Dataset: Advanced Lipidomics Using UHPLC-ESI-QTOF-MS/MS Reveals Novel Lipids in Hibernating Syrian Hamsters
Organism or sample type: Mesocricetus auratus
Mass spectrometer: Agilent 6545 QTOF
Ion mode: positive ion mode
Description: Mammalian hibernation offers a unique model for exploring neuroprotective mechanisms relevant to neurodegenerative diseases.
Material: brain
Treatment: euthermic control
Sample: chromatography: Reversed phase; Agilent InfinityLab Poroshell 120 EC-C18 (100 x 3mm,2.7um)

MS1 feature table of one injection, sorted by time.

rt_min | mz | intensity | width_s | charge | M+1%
2.25 | 578.392 | 5.4e2 | 4 | - | -
2.25 | 333.300 | 5.4e2 | 21 | - | -
2.27 | 688.520 | 9.8e2 | 21 | 1 | 36
2.28 | 150.113 | 2.5e3 | 243 | - | -
2.28 | 568.259 | 1.6e3 | 6 | - | -
2.28 | 399.317 | 1.3e3 | 400 | - | -
2.28 | 666.215 | 1.1e3 | 4 | - | -
2.28 | 560.345 | 9.5e2 | 3 | - | -
2.28 | 540.246 | 7.8e2 | 4 | - | -
2.28 | 590.245 | 7.6e2 | 5 | - | -
2.30 | 628.259 | 1.3e3 | 4 | - | -
2.30 | 734.203 | 1.1e3 | 4 | - | -
2.30 | 644.231 | 1.1e3 | 4 | - | -
2.30 | 688.201 | 5.9e2 | 5 | - | -
2.32 | 342.265 | 5.6e2 | 86 | - | -
2.33 | 332.330 | 2.2e3 | 19 | - | -
2.33 | 574.314 | 1.4e3 | 6 | 1 | 51
2.33 | 258.279 | 5.3e2 | 15 | - | -
2.35 | 478.293 | 3.6e3 | 5 | 1 | 21
2.35 | 357.241 | 7.9e2 | 18 | - | -
2.35 | 435.266 | 7.8e2 | 15 | - | -
2.35 | 122.055 | 6.9e2 | 24 | - | -
2.35 | 371.102 | 6.6e2 | 4 | - | -
2.37 | 285.229 | 4.4e3 | 388 | - | -
2.37 | 491.370 | 3.7e3 | 8 | 1 | 37
2.37 | 433.317 | 3.6e3 | 8 | 1 | 34
2.37 | 454.347 | 2.3e3 | 225 | - | -
2.37 | 496.420 | 2.0e3 | 32 | - | -
2.37 | 493.292 | 1.6e3 | 6 | - | -
2.37 | 459.344 | 1.4e3 | 8 | 1 | 44
2.37 | 450.358 | 8.7e2 | 5 | - | -
2.37 | 511.304 | 8.7e2 | 5 | - | -
2.37 | 475.283 | 8.1e2 | 4 | - | -
2.37 | 405.348 | 6.8e2 | 6 | - | -
2.37 | 251.186 | 6.5e2 | 109 | - | -
2.37 | 533.285 | 5.8e2 | 5 | - | -
2.38 | 355.368 | 8.9e2 | 11 | - | -
2.38 | 401.292 | 7.9e2 | 10 | - | -
2.38 | 455.299 | 6.7e2 | 7 | - | -
2.40 | 508.339 | 2.4e3 | 5 | 1 | 29
2.42 | 435.288 | 4.1e3 | 4 | 1 | 20
2.42 | 377.235 | 2.2e3 | 5 | - | -
2.43 | 407.255 | 1.5e3 | 4 | - | -
2.43 | 570.356 | 1.2e3 | 8 | - | -
2.43 | 368.315 | 6.9e2 | 13 | - | -
2.45 | 373.211 | 3.7e3 | 5 | 1 | 26
2.45 | 554.393 | 3.2e3 | 4 | 1 | 44
2.45 | 346.273 | 2.9e3 | 4 | - | -
2.45 | 413.204 | 2.4e3 | 5 | - | -
2.45 | 455.214 | 2.4e3 | 5 | - | -
2.45 | 351.230 | 2.0e3 | 5 | - | -
2.45 | 395.305 | 1.6e3 | 4 | - | -
2.45 | 409.321 | 1.5e3 | 5 | - | -
2.45 | 600.324 | 1.3e3 | 4 | - | -
2.45 | 561.159 | 1.2e3 | 5 | - | -
2.45 | 367.199 | 1.2e3 | 4 | - | -
2.45 | 423.337 | 1.2e3 | 6 | - | -
2.45 | 347.277 | 1.2e3 | 5 | - | -
2.45 | 459.379 | 1.1e3 | 5 | - | -
2.45 | 493.170 | 9.2e2 | 5 | - | -
2.45 | 479.176 | 8.5e2 | 5 | - | -
2.45 | 457.188 | 8.5e2 | 5 | - | -
2.45 | 337.146 | 7.1e2 | 130 | - | -
2.45 | 449.198 | 6.8e2 | 4 | - | -
2.45 | 458.189 | 6.8e2 | 4 | - | -
2.45 | 499.176 | 6.6e2 | 5 | - | -
2.45 | 515.151 | 6.6e2 | 5 | - | -
2.45 | 127.074 | 5.9e2 | 51 | - | -
2.45 | 427.389 | 5.7e2 | 83 | - | -
2.46 | 495.207 | 7.3e2 | 5 | - | -
2.46 | 171.156 | 6.6e2 | 65 | - | -
2.48 | 317.247 | 2.0e3 | 8 | - | -
2.48 | 333.244 | 6.5e2 | 11 | - | -
2.48 | 504.311 | 5.4e2 | 5 | - | -
2.50 | 311.183 | 5.4e2 | 16 | - | -
2.51 | 114.110 | 6.1e2 | 22 | - | -
2.53 | 528.308 | 1.5e3 | 8 | 1 | 31
2.53 | 476.274 | 1.3e3 | 4 | - | -
2.53 | 498.257 | 7.0e2 | 4 | - | -
2.53 | 192.138 | 6.0e2 | 44 | - | -
2.55 | 298.274 | 3.1e3 | 6 | 1 | 18
2.55 | 546.355 | 2.6e3 | 5 | 1 | 34
2.55 | 356.327 | 9.2e2 | 8 | - | -
2.56 | 282.279 | 2.7e3 | 6 | 1 | 26
2.56 | 399.358 | 1.2e3 | 11 | - | -
2.56 | 497.424 | 8.4e2 | 27 | - | -
2.56 | 382.281 | 7.2e2 | 30 | - | -
2.60 | 570.355 | 4.2e3 | 6 | 1 | 37
2.60 | 361.223 | 9.3e2 | 49 | - | -
2.60 | 435.266 | 8.3e2 | 27 | - | -
2.60 | 357.147 | 6.6e2 | 62 | - | -
2.60 | 594.374 | 5.8e2 | 5 | - | -
2.60 | 451.281 | 5.4e2 | 5 | - | -
2.61 | 349.211 | 3.6e3 | 4 | - | -
2.61 | 412.390 | 2.6e3 | 5 | - | -
2.61 | 431.214 | 2.1e3 | 5 | - | -
2.61 | 429.290 | 1.8e3 | 7 | 1 | 31
2.61 | 389.204 | 1.3e3 | 5 | - | -
2.61 | 444.309 | 1.1e3 | 5 | - | -
2.61 | 433.188 | 8.5e2 | 4 | - | -
2.61 | 471.207 | 8.4e2 | 5 | - | -
2.61 | 343.196 | 7.5e2 | 4 | - | -
2.61 | 573.455 | 6.0e2 | 23 | - | -
2.61 | 509.335 | 5.6e2 | 5 | - | -
2.63 | 409.321 | 2.8e3 | 8 | 1 | 28
2.63 | 395.305 | 2.6e3 | 6 | 1 | 28
2.63 | 534.295 | 2.4e3 | 4 | - | -
2.63 | 443.305 | 2.3e3 | 7 | - | -
2.63 | 423.336 | 2.3e3 | 6 | - | -
2.63 | 504.309 | 2.0e3 | 6 | - | -
2.63 | 322.273 | 1.9e3 | 4 | - | -
2.63 | 457.321 | 1.8e3 | 6 | 1 | 26
2.63 | 560.310 | 1.7e3 | 5 | 1 | 27
2.63 | 638.280 | 1.5e3 | 5 | - | -
2.63 | 478.329 | 1.4e3 | 5 | - | -
2.63 | 686.262 | 1.1e3 | 5 | - | -
2.63 | 437.351 | 8.9e2 | 8 | - | -
2.63 | 706.271 | 7.5e2 | 5 | - | -
2.63 | 381.340 | 6.2e2 | 52 | - | -
2.63 | 415.274 | 6.2e2 | 20 | - | -
2.63 | 576.280 | 6.0e2 | 4 | - | -
2.63 | 160.133 | 5.4e2 | 94 | - | -
2.65 | 622.307 | 1.1e3 | 4 | - | -
2.65 | 540.303 | 8.2e2 | 5 | - | -
2.65 | 603.300 | 7.0e2 | 4 | - | -
2.65 | 616.291 | 5.6e2 | 4 | - | -
2.66 | 295.210 | 5.3e2 | 32 | - | -
2.68 | 476.373 | 2.1e3 | 5 | 1 | 37
2.68 | 550.290 | 1.7e3 | 4 | - | -
2.68 | 572.271 | 9.3e2 | 4 | - | -
2.70 | 316.321 | 2.0e3 | 9 | 1 | 34
2.70 | 572.371 | 1.7e3 | 5 | - | -
2.70 | 341.209 | 1.2e3 | 5 | - | -
2.71 | 410.374 | 3.9e3 | 5 | 1 | 27
2.71 | 502.290 | 3.2e3 | 5 | 1 | 34
2.71 | 302.305 | 3.1e3 | 7 | - | -
2.71 | 352.321 | 1.8e3 | 5 | - | -
2.71 | 524.272 | 1.5e3 | 5 | 1 | 38
2.71 | 303.252 | 1.0e3 | 4 | - | -
2.73 | 498.256 | 3.5e3 | 5 | 1 | 24
2.73 | 336.311 | 1.2e3 | 7 | - | -
2.73 | 436.281 | 1.1e3 | 6 | - | -
2.73 | 368.352 | 1.1e3 | 6 | - | -
2.73 | 580.259 | 1.0e3 | 4 | - | -
2.73 | 319.284 | 9.5e2 | 8 | - | -
2.73 | 686.205 | 7.8e2 | 4 | - | -
2.73 | 339.289 | 6.8e2 | 10 | - | -
2.75 | 430.342 | 2.2e3 | 5 | 1 | 32
2.75 | 372.289 | 1.2e3 | 5 | - | -
2.75 | 317.247 | 1.1e3 | 5 | - | -
2.78 | 530.324 | 3.3e3 | 5 | 1 | 40
2.78 | 648.321 | 9.1e2 | 5 | - | -
2.78 | 327.231 | 6.8e2 | 4 | - | -
2.80 | 626.340 | 4.6e3 | 5 | 1 | 44
2.80 | 275.258 | 1.5e3 | 6 | - | -
2.80 | 560.311 | 1.2e3 | 5 | - | -
2.80 | 732.287 | 1.0e3 | 5 | - | -
2.80 | 652.334 | 8.1e2 | 5 | - | -
2.80 | 566.319 | 7.7e2 | 4 | - | -
2.80 | 552.306 | 6.9e2 | 4 | - | -
2.80 | 504.345 | 6.5e2 | 4 | - | -
2.80 | 470.385 | 6.3e2 | 7 | - | -
2.80 | 455.348 | 6.2e2 | 186 | - | -
2.80 | 686.275 | 6.2e2 | 4 | - | -
2.80 | 620.323 | 5.4e2 | 4 | - | -
2.81 | 504.309 | 1.7e3 | 4 | 1 | 41
2.81 | 511.397 | 1.6e3 | 392 | - | -
2.81 | 664.295 | 1.2e3 | 5 | - | -
2.81 | 586.326 | 1.0e3 | 6 | - | -
2.81 | 409.271 | 8.2e2 | 4 | - | -
2.81 | 712.276 | 6.8e2 | 4 | - | -
2.83 | 324.290 | 2.3e3 | 4 | - | -
2.83 | 382.343 | 1.5e3 | 4 | - | -
2.83 | 370.272 | 1.2e3 | 5 | - | -
2.86 | 414.358 | 7.0e2 | 6 | - | -
2.86 | 499.409 | 6.2e2 | 17 | - | -
2.86 | 484.384 | 5.7e2 | 10 | - | -
2.88 | 583.325 | 2.7e3 | 5 | - | -
2.88 | 462.294 | 1.6e3 | 7 | - | -
2.88 | 540.244 | 6.8e2 | 5 | - | -
2.88 | 609.250 | 6.6e2 | 5 | - | -
2.88 | 226.181 | 5.3e2 | 44 | - | -
2.90 | 606.275 | 2.0e3 | 6 | - | -
2.90 | 712.219 | 1.8e3 | 6 | - | -
2.90 | 538.361 | 1.1e3 | 5 | - | -
2.90 | 622.248 | 1.0e3 | 5 | - | -
2.90 | 644.232 | 9.1e2 | 4 | - | -
2.90 | 566.260 | 9.0e2 | 5 | - | -
2.90 | 546.255 | 8.4e2 | 6 | - | -
2.90 | 632.269 | 7.9e2 | 5 | - | -
2.90 | 666.212 | 6.2e2 | 4 | - | -
2.90 | 171.155 | 5.8e2 | 11 | - | -
2.90 | 518.262 | 5.7e2 | 4 | - | -
2.91 | 301.223 | 6.6e2 | 32 | - | -
2.91 | 389.258 | 5.4e2 | 55 | - | -
2.93 | 552.306 | 3.5e3 | 5 | 1 | 28
2.93 | 574.287 | 2.0e3 | 5 | - | -
2.93 | 548.296 | 1.9e3 | 6 | 1 | 32
2.93 | 570.278 | 9.8e2 | 6 | - | -
2.93 | 386.382 | 6.5e2 | 7 | - | -
